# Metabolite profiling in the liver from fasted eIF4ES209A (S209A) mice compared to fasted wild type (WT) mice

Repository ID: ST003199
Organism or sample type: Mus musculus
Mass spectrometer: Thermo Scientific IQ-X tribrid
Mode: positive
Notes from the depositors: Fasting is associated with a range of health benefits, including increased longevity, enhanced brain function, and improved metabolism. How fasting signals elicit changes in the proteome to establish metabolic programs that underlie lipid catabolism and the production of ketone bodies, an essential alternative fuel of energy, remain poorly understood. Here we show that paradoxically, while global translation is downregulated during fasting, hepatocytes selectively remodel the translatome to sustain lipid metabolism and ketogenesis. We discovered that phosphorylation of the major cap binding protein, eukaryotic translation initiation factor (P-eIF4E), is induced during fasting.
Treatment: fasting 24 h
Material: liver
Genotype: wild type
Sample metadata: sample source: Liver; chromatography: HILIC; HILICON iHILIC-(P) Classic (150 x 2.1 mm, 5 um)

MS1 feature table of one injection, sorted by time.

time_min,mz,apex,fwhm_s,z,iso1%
4.01,764.379,6.7e4,17,-,-
4.01,289.058,5.2e4,6,-,-
4.01,368.138,4.4e4,9,-,-
4.01,208.070,4.1e4,11,-,-
4.01,136.048,4.1e4,11,-,-
4.04,114.069,3.6e5,9,-,-
4.04,88.076,2.1e5,21,-,-
4.04,114.070,1.9e5,11,-,-
4.04,84.044,1.1e5,17,-,-
4.04,114.073,5.6e4,9,-,-
4.04,174.076,5.5e4,21,-,-
4.06,756.554,4.5e5,6,1,45
4.06,832.585,3.2e5,6,1,49
4.06,454.294,2.7e5,11,-,-
4.06,780.554,2.3e5,15,-,-
4.06,764.523,2.1e5,6,1,49
4.06,810.600,1.9e5,6,1,40
4.06,786.600,1.8e5,6,-,-
4.06,834.600,1.7e5,6,1,51
4.06,482.325,1.2e5,15,-,-
4.06,114.072,1.1e5,12,-,-
4.06,531.408,9.3e4,5,-,-
4.06,265.130,6.4e4,14,-,-
4.11,162.076,5.3e5,9,1,5
4.11,351.177,1.3e5,20,1,15
4.11,296.135,7.1e4,12,-,-
4.11,262.110,6.7e4,8,-,-
4.11,332.189,5.0e4,12,-,-
4.11,181.053,3.6e4,9,-,-
4.14,281.107,2.2e5,11,-,-
4.14,144.066,2.2e5,11,-,-
4.14,126.066,2.0e5,12,-,-
4.14,164.038,1.7e5,11,-,-
4.14,231.098,1.1e5,11,-,-
4.14,206.060,7.9e4,9,-,-
4.14,146.027,6.2e4,11,-,-
4.14,117.102,4.0e4,33,-,-
4.16,169.097,4.6e5,12,1,14
4.16,207.088,1.3e5,9,-,-
4.16,269.125,1.1e5,9,-,-
